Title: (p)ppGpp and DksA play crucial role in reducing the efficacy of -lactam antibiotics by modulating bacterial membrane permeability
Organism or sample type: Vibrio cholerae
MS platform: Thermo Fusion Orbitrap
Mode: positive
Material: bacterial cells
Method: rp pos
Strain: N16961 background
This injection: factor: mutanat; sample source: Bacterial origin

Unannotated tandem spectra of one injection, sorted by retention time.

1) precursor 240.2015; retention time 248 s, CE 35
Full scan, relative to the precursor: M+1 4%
# mass int
55.043 85
56.082 80
147.141 92
191.893 85
240.202 100

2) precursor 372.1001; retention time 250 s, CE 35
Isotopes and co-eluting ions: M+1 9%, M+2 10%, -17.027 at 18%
# mass int
61.011 5
73.047 100
74.047 15
74.050 7
91.058 84
92.057 14
92.061 8
268.980 16
269.979 21
285.011 42
286.011 63
300.064 8
355.071 9
356.071 62

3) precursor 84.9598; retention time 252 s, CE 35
# mass int
62.151 100
71.874 90
73.992 93

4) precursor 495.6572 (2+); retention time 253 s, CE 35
# mass int
72.081 22
136.062 100
186.107 7
212.086 6
257.180 9
283.160 8
410.028 7
412.239 12
428.038 37
483.313 27
484.316 6
495.659 21
508.005 23
563.279 23

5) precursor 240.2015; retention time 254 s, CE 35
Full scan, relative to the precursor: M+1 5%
# mass int
61.035 83
67.982 76
92.057 89
97.043 88
103.002 85
106.044 87
131.897 85
240.203 100

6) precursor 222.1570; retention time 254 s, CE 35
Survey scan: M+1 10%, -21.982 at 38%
# mass int
57.070 100
57.071 40
71.030 31
81.070 45
109.102 56
111.081 49
149.968 39
149.977 38
149.995 42
150.002 34
163.099 32
165.091 38
194.162 42
201.150 32

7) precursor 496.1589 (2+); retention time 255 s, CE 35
# mass int
72.081 22
136.062 100
137.065 7
257.180 7
283.160 7
410.027 8
412.239 9
428.038 34
483.312 22
484.316 8
496.160 11
508.005 21
563.279 15
564.283 8

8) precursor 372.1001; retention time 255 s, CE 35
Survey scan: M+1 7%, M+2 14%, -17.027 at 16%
# mass int
61.011 7
73.047 94
74.047 15
74.050 7
91.058 100
92.057 17
92.061 10
268.980 18
269.979 20
285.011 42
286.011 62
300.062 6
355.070 10
356.071 76

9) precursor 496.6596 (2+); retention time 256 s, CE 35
# mass int
72.081 25
136.062 100
137.065 13
184.091 6
283.159 5
428.038 25
429.041 9
483.313 14
484.316 14
496.659 10
508.004 14
509.008 6
563.279 10
564.282 10

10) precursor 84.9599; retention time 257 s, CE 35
# mass int
58.043 98
61.037 92
61.892 94
63.002 95
63.081 85
63.892 86
64.044 83
65.088 92
71.881 86
74.049 94
74.088 86
78.999 100
80.959 86
82.915 90

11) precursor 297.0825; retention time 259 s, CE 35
# mass int
50.948 14
73.047 57
88.089 14
91.058 22
196.175 18
225.044 27
267.001 75
281.051 75
283.032 100

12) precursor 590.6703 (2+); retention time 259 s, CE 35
# mass int
97.029 45
128.071 27
138.055 100
144.066 18
168.066 25
173.093 53
186.076 18
239.103 25
302.135 33
319.163 21
388.670 42
448.206 23
919.214 13
971.986 14

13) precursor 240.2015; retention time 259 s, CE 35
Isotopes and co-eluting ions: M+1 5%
# mass int
60.989 90
67.900 89
74.073 100
181.791 97

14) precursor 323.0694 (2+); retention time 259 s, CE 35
# mass int
56.753 15
63.135 14
84.045 100
96.674 14
103.586 15
119.844 14
130.050 59
146.915 14
173.534 15
179.049 15
231.044 23
315.050 15
392.009 15
549.472 17

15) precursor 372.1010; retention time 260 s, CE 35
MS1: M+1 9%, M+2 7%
# mass int
73.047 100
74.047 17
74.050 9
91.058 91
92.057 11
92.061 11
268.001 8
268.980 13
269.979 21
284.031 5
285.011 48
286.011 65
355.071 12
356.071 64

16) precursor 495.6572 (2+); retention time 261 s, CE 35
# mass int
59.129 11
67.351 10
72.081 30
80.208 10
115.033 11
136.062 100
412.239 10
428.039 38
483.313 19
504.477 12
513.401 11
563.284 22
617.196 11
948.427 12

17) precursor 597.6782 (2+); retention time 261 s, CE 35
# mass int
97.029 50
128.071 17
138.056 100
144.066 20
168.066 24
173.093 56
186.077 22
239.104 15
302.136 25
395.678 57
396.180 16
462.221 13
516.232 25
605.280 37

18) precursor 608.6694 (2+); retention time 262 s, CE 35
# mass int
128.071 12
138.055 10
173.093 36
200.933 26
239.103 10
249.049 12
296.955 9
302.136 18
329.016 13
347.026 15
426.993 100
516.232 11
605.280 13
790.349 9

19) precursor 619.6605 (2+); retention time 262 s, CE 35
# mass int
138.055 5
173.093 9
200.933 23
216.988 6
249.049 11
296.955 9
329.016 10
347.027 18
426.993 100
427.997 7
448.974 22
627.259 5
812.331 20
813.333 6

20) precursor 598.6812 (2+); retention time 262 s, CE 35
# mass int
97.029 50
128.071 20
138.055 100
139.059 18
144.066 21
168.066 23
173.093 52
186.077 18
302.136 23
395.678 21
396.180 32
516.232 19
605.280 24
606.284 19

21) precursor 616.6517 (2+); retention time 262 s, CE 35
# mass int
97.029 6
126.055 7
138.056 37
144.066 11
173.093 7
173.536 8
186.076 8
379.133 12
414.652 100
415.153 29
437.136 7
442.965 10
524.119 10
643.227 11

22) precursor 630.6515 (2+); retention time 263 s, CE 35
# mass int
142.948 8
222.915 19
256.980 5
298.683 5
307.991 7
347.026 7
350.998 19
426.993 9
448.975 100
449.977 5
613.202 5
627.260 7
812.332 21
813.335 9

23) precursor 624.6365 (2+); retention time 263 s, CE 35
# mass int
97.029 52
138.056 100
139.059 11
144.066 20
168.067 19
173.092 20
173.547 35
186.077 24
328.892 29
344.898 12
346.902 23
422.638 12
458.929 16
659.199 11

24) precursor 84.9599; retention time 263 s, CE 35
# mass int
53.873 100
56.081 93

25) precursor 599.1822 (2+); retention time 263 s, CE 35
# mass int
97.029 43
128.071 19
138.055 100
139.059 21
144.066 18
168.066 18
173.093 51
186.077 16
396.180 19
396.682 27
516.234 12
517.236 12
605.282 18
606.283 17

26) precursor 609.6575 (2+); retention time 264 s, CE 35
# mass int
97.029 33
128.071 13
138.055 51
173.093 50
173.547 16
200.933 32
249.049 12
296.955 12
302.135 14
329.016 15
347.026 18
426.993 100
427.996 31
428.998 11

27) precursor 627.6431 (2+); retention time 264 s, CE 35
# mass int
96.107 9
138.056 14
200.933 26
249.049 10
324.193 12
329.016 11
347.026 17
426.993 100
617.231 10
643.227 15
681.099 11
782.786 9
828.301 9
900.364 11

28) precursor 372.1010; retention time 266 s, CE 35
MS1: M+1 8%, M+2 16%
# mass int
73.047 100
74.047 17
74.050 10
91.058 92
92.057 14
92.061 8
268.000 5
268.979 16
269.979 21
285.011 38
286.011 66
299.062 5
355.071 8
356.072 69

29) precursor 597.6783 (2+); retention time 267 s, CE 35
# mass int
97.029 51
128.071 16
138.055 100
144.066 20
168.066 23
173.093 57
186.077 22
239.103 15
302.136 25
395.678 50
396.180 20
462.221 13
516.232 24
605.280 35

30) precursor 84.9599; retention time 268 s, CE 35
# mass int
58.487 73
60.168 82
68.536 75
71.199 70
71.440 79
74.599 93
75.010 73
75.559 75
76.643 100

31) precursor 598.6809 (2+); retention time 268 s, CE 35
# mass int
97.029 51
126.055 17
128.071 21
138.055 100
139.059 19
144.066 18
168.066 23
173.093 50
186.077 18
302.135 22
395.678 19
396.180 25
605.280 20
606.281 18

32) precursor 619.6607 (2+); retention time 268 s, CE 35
# mass int
173.093 10
200.933 28
216.988 8
222.915 11
249.050 9
296.955 12
329.017 11
347.027 16
395.771 7
426.993 100
448.977 25
452.169 7
617.193 7
812.332 30

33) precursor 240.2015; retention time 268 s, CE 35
# mass int
63.666 85
71.666 86
71.836 84
88.625 79
191.025 83
215.831 90
217.719 80
222.312 85
240.202 100

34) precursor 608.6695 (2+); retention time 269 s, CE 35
# mass int
97.029 9
128.071 14
138.055 13
173.093 38
200.933 30
239.103 9
249.049 10
296.954 11
302.136 15
329.014 14
347.026 15
426.993 100
516.230 13
605.280 12

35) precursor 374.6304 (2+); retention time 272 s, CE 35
# mass int
73.047 74
75.044 28
84.045 78
91.058 62
102.055 38
130.050 66
148.061 23
168.066 31
202.098 100
287.009 30
288.009 45
331.141 22
358.068 96
359.068 43

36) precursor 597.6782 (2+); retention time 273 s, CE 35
# mass int
97.029 50
126.055 14
128.071 14
138.055 100
144.066 22
168.066 23
173.093 55
186.077 22
302.135 23
395.678 47
396.180 18
462.221 13
516.232 27
605.281 36

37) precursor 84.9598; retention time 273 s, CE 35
# mass int
54.889 82
54.890 100
56.013 100
60.072 94
63.453 93
64.471 88
75.435 81

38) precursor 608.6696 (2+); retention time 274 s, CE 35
# mass int
97.029 8
128.071 16
138.055 12
173.093 34
173.550 24
173.559 10
200.933 20
249.048 9
302.136 15
329.016 15
347.027 17
426.993 100
516.233 9
605.281 14

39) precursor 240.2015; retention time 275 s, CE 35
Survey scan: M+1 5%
# mass int
68.988 84
87.868 86
93.976 82
100.086 91
110.090 79
224.805 100
236.082 99

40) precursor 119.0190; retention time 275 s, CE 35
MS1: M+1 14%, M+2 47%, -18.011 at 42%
# mass int
54.026 57
67.099 61
86.023 66
91.055 88
105.003 100

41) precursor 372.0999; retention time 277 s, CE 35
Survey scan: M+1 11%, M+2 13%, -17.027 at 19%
# mass int
73.047 100
74.047 14
74.050 14
91.058 95
92.057 14
92.061 11
129.055 5
268.979 19
269.979 26
285.011 43
286.011 62
300.062 6
355.072 8
356.072 67

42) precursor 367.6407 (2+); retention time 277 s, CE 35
# mass int
84.045 42
102.056 28
108.561 10
114.030 10
130.050 26
148.061 20
165.072 12
168.066 15
173.536 13
216.114 100
217.118 11
345.157 14
362.184 13
474.201 11

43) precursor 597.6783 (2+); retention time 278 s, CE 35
# mass int
97.029 43
126.055 16
128.071 19
138.056 100
144.066 16
168.066 26
173.093 58
186.077 21
239.104 15
302.136 22
395.679 46
462.221 10
516.232 23
605.280 30

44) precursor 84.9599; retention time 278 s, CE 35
# mass int
53.999 81
58.609 92
63.656 86
81.003 100

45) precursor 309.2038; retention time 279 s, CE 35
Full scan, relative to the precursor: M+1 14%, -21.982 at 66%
# mass int
180.882 18
278.250 19
296.346 15
306.364 17
309.205 100

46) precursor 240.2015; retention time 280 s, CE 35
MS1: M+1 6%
# mass int
52.615 60
77.906 57
78.683 60
88.339 66
128.460 53
131.505 64
133.278 61
139.595 59
173.536 95
191.923 62
240.202 100

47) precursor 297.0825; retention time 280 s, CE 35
# mass int
73.047 58
91.058 43
104.033 17
107.060 21
124.838 20
150.029 22
225.043 25
265.021 19
267.000 64
281.052 61
283.031 100

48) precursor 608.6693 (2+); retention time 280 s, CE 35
# mass int
130.058 8
161.156 8
173.093 27
186.077 9
200.933 26
249.049 15
296.953 10
302.136 17
329.016 9
347.026 21
426.992 100
511.502 9
516.232 14
638.724 8

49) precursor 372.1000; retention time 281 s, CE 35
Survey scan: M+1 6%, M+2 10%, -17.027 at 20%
# mass int
73.047 100
74.047 14
74.050 9
91.058 87
92.057 10
92.061 9
129.055 5
268.979 14
269.979 19
284.034 5
285.011 39
286.011 59
355.071 11
356.072 62

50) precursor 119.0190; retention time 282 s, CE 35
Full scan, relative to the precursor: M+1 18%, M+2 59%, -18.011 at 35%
# mass int
63.008 92
77.993 74
86.993 82
90.898 80
91.055 100
97.099 79
105.003 75
119.019 87

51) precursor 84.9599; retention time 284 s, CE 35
# mass int
51.377 81
54.948 99
60.851 100
68.916 95
73.380 92
76.382 94

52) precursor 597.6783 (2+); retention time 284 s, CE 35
# mass int
97.029 61
126.055 16
128.071 14
138.055 100
144.066 22
168.066 24
173.093 67
186.076 18
239.103 18
302.135 36
395.678 63
396.179 17
516.232 29
605.280 45

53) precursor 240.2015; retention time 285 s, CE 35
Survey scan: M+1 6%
# mass int
57.079 81
71.001 80
165.166 80
178.883 100

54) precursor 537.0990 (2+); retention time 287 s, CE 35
# mass int
130.050 7
136.062 100
159.059 9
173.535 8
177.034 15
231.045 5
261.128 5
293.100 13
410.028 7
428.038 36
437.154 33
508.005 42
566.197 31
567.201 7

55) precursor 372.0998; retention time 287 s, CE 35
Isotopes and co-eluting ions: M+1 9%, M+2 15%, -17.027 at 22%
# mass int
73.047 100
74.047 16
74.050 9
91.058 91
92.057 13
92.061 9
101.060 4
268.979 14
269.979 20
285.011 38
286.011 64
300.064 7
355.071 9
356.072 55

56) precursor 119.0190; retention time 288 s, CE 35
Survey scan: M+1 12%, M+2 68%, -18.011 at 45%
# mass int
53.894 45
56.081 45
85.935 41
86.993 57
91.055 100
105.004 56

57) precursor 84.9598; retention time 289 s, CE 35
# mass int
51.278 99
56.007 86
56.314 89
56.965 90
65.674 92
65.844 98
71.419 92
71.699 89
79.102 100

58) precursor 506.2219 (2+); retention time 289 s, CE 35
# mass int
84.045 16
126.055 62
128.071 19
138.055 100
144.066 23
168.066 27
173.093 51
186.077 30
204.087 87
239.104 12
302.136 28
462.223 7
516.231 20
605.279 28

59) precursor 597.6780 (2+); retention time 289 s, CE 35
# mass int
97.029 40
128.071 18
138.055 100
168.066 25
173.093 59
186.077 23
239.104 20
302.136 25
395.679 53
396.182 15
405.012 12
462.221 14
516.232 13
605.281 34

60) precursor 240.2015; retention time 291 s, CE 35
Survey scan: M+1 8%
# mass int
55.307 38
98.405 35
99.889 33
128.016 37
173.546 100
175.723 39
240.203 62

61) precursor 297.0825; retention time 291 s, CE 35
# mass int
73.047 70
80.998 20
84.045 33
91.058 38
199.811 23
225.044 26
233.746 25
267.001 100
281.052 74
283.031 67

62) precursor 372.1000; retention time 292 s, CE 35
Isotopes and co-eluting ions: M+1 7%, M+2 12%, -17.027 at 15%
# mass int
61.011 5
73.047 100
74.047 14
74.050 9
91.058 88
92.057 13
92.061 9
268.979 17
269.979 22
285.010 41
286.011 66
300.064 6
355.072 8
356.072 59

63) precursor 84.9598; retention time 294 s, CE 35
# mass int
52.208 92
53.032 93
56.574 86
58.697 98
62.873 100
63.337 95

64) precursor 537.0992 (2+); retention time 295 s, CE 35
# mass int
83.683 6
136.062 100
149.973 7
149.999 6
159.059 7
177.033 15
261.128 7
293.100 13
410.029 13
428.037 30
437.154 36
464.129 9
508.005 44
566.198 34

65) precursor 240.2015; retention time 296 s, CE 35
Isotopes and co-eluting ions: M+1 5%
# mass int
55.910 88
67.000 88
90.912 72
109.905 77
110.092 82
123.940 81
166.214 100
211.064 89

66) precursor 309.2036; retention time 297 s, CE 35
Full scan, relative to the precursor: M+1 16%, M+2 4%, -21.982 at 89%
# mass int
90.946 17
127.027 13
136.895 16
138.827 16
147.119 16
149.978 20
149.995 23
150.003 15
228.752 18
238.275 15
305.683 15
309.205 100

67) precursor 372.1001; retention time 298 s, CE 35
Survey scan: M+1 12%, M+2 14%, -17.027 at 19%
# mass int
73.047 100
74.047 16
74.050 10
91.058 91
92.057 16
92.061 11
268.000 6
268.979 20
269.979 21
285.011 45
286.011 71
300.062 7
355.071 11
356.072 78

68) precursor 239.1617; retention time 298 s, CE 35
# mass int
53.908 33
56.056 29
73.047 32
76.950 30
77.919 28
81.087 32
85.956 27
103.017 31
106.011 29
149.992 54
150.001 33
239.162 100

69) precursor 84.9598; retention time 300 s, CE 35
# mass int
55.893 87
56.634 88
64.652 98
78.817 100

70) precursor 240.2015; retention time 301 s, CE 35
# mass int
52.933 38
62.951 39
66.893 40
93.890 40
212.881 44
240.202 100

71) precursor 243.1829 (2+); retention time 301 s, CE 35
# mass int
57.070 2
62.060 13
67.054 3
81.070 18
84.081 10
95.086 4
102.092 100
103.095 4
123.117 27
128.107 4
243.184 34
302.197 26
303.201 4
424.308 7

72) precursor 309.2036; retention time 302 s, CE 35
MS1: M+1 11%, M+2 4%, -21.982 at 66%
# mass int
107.142 15
149.958 15
149.967 18
149.975 22
150.009 23
309.204 100

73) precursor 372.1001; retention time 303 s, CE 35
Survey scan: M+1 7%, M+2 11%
# mass int
73.047 100
74.047 19
74.050 10
91.058 90
92.057 10
92.061 11
111.044 4
268.001 5
268.978 16
269.979 22
285.011 43
286.011 65
355.072 13
356.072 81

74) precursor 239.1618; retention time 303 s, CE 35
# mass int
59.786 47
89.551 36
239.162 100

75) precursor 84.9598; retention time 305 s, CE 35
# mass int
50.751 95
52.606 93
67.449 100

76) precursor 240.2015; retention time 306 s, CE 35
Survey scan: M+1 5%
# mass int
51.545 81
52.317 93
54.139 80
56.303 80
57.600 83
60.264 86
70.323 95
72.907 83
90.523 94
101.710 91
106.576 89
161.351 87
192.594 100
230.289 97

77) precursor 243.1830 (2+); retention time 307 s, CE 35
# mass int
55.202 15
57.070 20
81.070 27
95.086 18
102.092 100
123.117 38
154.433 16
204.373 15
243.183 40
302.197 28
330.214 16
354.873 16
356.304 15
392.773 15

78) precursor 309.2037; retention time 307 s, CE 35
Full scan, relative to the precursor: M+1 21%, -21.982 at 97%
# mass int
59.561 18
73.829 15
83.045 16
88.551 15
108.006 16
171.402 17
173.537 33
188.667 17
194.353 20
199.310 17
220.739 17
224.653 15
280.357 20
309.205 100

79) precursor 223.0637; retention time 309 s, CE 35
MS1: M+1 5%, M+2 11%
# mass int
73.047 18
79.054 13
149.024 41
209.012 100
223.064 28

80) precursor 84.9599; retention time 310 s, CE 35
# mass int
53.438 86
61.349 79
61.829 92
65.408 99
68.514 76
71.323 73
71.703 78
73.120 86
81.973 100

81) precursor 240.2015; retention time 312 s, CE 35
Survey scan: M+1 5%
# mass int
120.887 82
220.255 82
237.928 85
240.202 100

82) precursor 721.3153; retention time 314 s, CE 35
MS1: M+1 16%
# mass int
56.078 33
68.922 33
128.071 98
138.055 65
173.093 100
174.096 38
269.886 35
391.185 37
407.960 29
451.395 31
501.599 32
620.913 34
721.318 47

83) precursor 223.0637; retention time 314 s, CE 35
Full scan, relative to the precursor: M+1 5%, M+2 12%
# mass int
73.047 17
91.058 24
104.858 14
149.024 38
209.012 100
223.065 37

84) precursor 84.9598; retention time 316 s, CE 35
# mass int
65.455 87
66.851 85
69.880 100

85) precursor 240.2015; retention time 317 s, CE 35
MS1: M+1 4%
# mass int
74.019 79
94.043 83
95.931 96
171.963 77
232.124 87
240.203 100

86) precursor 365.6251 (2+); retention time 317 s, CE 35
# mass int
84.045 45
102.055 23
120.045 12
130.050 31
148.061 14
163.056 5
168.066 12
178.073 100
179.076 7
214.072 9
297.110 11
343.117 3
454.148 9
471.176 4

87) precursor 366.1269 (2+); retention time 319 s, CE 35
# mass int
84.045 40
102.055 16
120.045 11
130.050 33
148.040 4
148.061 14
168.066 11
178.073 100
179.076 7
196.061 4
214.071 7
297.110 9
343.117 3
454.148 7

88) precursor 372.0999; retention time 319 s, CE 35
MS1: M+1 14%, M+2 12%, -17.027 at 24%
# mass int
73.047 100
74.047 16
74.050 9
91.058 89
92.057 15
92.061 7
101.060 5
268.000 5
268.979 13
269.979 21
285.011 36
286.011 71
355.071 10
356.072 64

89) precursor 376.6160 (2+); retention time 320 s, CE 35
# mass int
84.045 9
102.055 14
105.991 7
130.050 12
149.977 8
149.995 13
150.002 11
178.073 100
299.528 7
376.616 8
476.129 11
550.040 7
575.161 8
605.178 7

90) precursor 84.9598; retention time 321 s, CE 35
# mass int
56.965 100
66.028 71
69.398 80
75.292 82

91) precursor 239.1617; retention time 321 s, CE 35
# mass int
73.047 62
132.172 38
146.165 42
156.831 46
165.120 44
239.163 100
